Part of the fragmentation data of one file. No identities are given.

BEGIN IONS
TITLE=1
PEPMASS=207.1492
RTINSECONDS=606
72.044 999
134.096 32
162.091 13
165.102 160
207.149 822
END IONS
